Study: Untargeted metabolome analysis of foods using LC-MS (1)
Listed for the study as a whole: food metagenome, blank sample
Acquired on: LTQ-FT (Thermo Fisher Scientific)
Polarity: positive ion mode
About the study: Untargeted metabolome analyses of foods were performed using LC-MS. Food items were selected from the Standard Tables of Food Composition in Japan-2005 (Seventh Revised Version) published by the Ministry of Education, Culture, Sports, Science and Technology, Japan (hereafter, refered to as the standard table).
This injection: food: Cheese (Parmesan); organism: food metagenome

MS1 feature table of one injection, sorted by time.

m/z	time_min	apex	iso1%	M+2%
1045.345	39.72	9.9e6	-	-
836.077	39.72	7.9e6	-	-
1045.095	39.72	7.3e6	111	-
597.484	39.72	7.0e6	19	-
598.200	39.72	6.9e6	-	-
837.077	39.72	6.8e6	-	-
1045.851	39.72	5.9e6	-	-
621.627	39.72	3.9e6	-	-
523.050	39.72	3.6e6	37	-
523.300	39.72	3.6e6	-	-
759.110	39.72	3.3e6	-	-
523.174	39.72	3.1e6	-	-
1044.844	39.72	3.0e6	-	-
598.343	39.72	2.7e6	-	-
523.425	39.72	2.4e6	-	-
569.825	39.72	1.4e6	-	-
569.908	39.72	1.2e6	-	-
279.171	39.72	1.0e6	-	-
759.432	39.80	9.2e6	-	-
759.323	39.80	8.9e6	69	-
759.214	39.80	6.9e6	116	-
683.690	39.80	6.3e6	-	-
683.489	39.80	6.2e6	-	-
683.589	39.80	5.9e6	-	-
683.389	39.80	4.7e6	53	-
621.536	39.80	3.8e6	-	-
621.445	39.80	3.7e6	-	-
759.764	39.80	3.4e6	-	-
621.354	39.80	2.9e6	-	-
683.287	39.80	2.7e6	-	-
621.719	39.80	2.6e6	-	-
683.990	39.80	2.2e6	-	-
569.742	39.80	1.7e6	-	-
621.810	39.80	1.6e6	-	-
569.658	39.80	1.0e6	77	-
683.790	39.87	4.1e6	-	-
621.263	39.87	1.3e6	-	-
543.294	39.95	4.1e6	32	-
570.797	40.10	9.7e5	75	-
643.013	40.18	5.5e6	108	-
964.519	40.18	1.6e6	-	-
784.848	40.33	3.2e6	-	-
784.709	40.33	3.0e6	-	-
915.327	40.33	2.4e6	99	-
784.565	40.33	2.0e6	-	-
785.139	40.33	1.9e6	-	-
686.869	40.33	1.6e6	-	-
915.157	40.33	1.6e6	158	-
604.999	40.33	1.6e6	112	-
686.745	40.33	1.4e6	-	-
686.996	40.33	1.4e6	-	-
574.928	40.41	1.1e6	-	-
574.727	40.41	1.0e6	-	-
536.944	40.63	1.1e6	78	-
1007.526	40.79	1.6e6	112	-
730.678	40.79	1.0e6	-	-
852.290	40.88	1.1e6	90	-
730.822	40.88	9.6e5	-	-
279.171	40.96	2.4e6	15	-
738.022	40.96	2.2e6	-	-
615.186	40.96	2.0e6	-	-
737.821	40.96	2.0e6	8	-
615.019	40.96	1.9e6	78	-
738.222	40.96	1.6e6	-	-
614.852	40.96	1.1e6	-	-
737.622	40.96	1.1e6	41	-
738.423	40.96	9.5e5	-	-
783.411	41.04	1.8e6	87	-
766.551	41.11	1.2e6	-	-
893.976	41.19	1.6e6	84	-
766.408	41.19	1.0e6	-	-
893.808	41.19	1.0e6	169	-
766.696	41.19	9.5e5	-	-
680.707	41.28	2.0e6	107	-
624.749	41.36	1.6e6	-	-
624.950	41.36	1.5e6	-	-
520.792	41.36	9.7e5	65	-
819.459	41.51	3.7e6	-	-
819.293	41.51	2.8e6	120	-
702.538	41.51	2.5e6	-	-
819.793	41.51	2.5e6	-	-
702.681	41.51	2.4e6	-	-
702.394	41.51	1.6e6	-	-
983.354	41.51	1.3e6	-	-
614.971	41.51	1.1e6	-	-
604.298	41.51	9.5e5	47	-
702.824	41.59	1.9e6	-	-
983.151	41.59	1.5e6	-	-
614.847	41.59	1.5e6	-	-
702.967	41.59	1.1e6	-	-
831.109	41.67	1.5e6	-	-
830.942	41.67	1.4e6	88	-
662.381	41.67	1.3e6	-	-
662.181	41.67	1.3e6	-	-
439.293	41.75	1.4e6	26	-
546.775	41.82	4.8e6	56	-
766.552	41.82	1.5e6	-	-
809.435	41.93	1.5e6	-	-
707.731	42.06	1.1e7	-	-
707.565	42.06	8.4e6	107	-
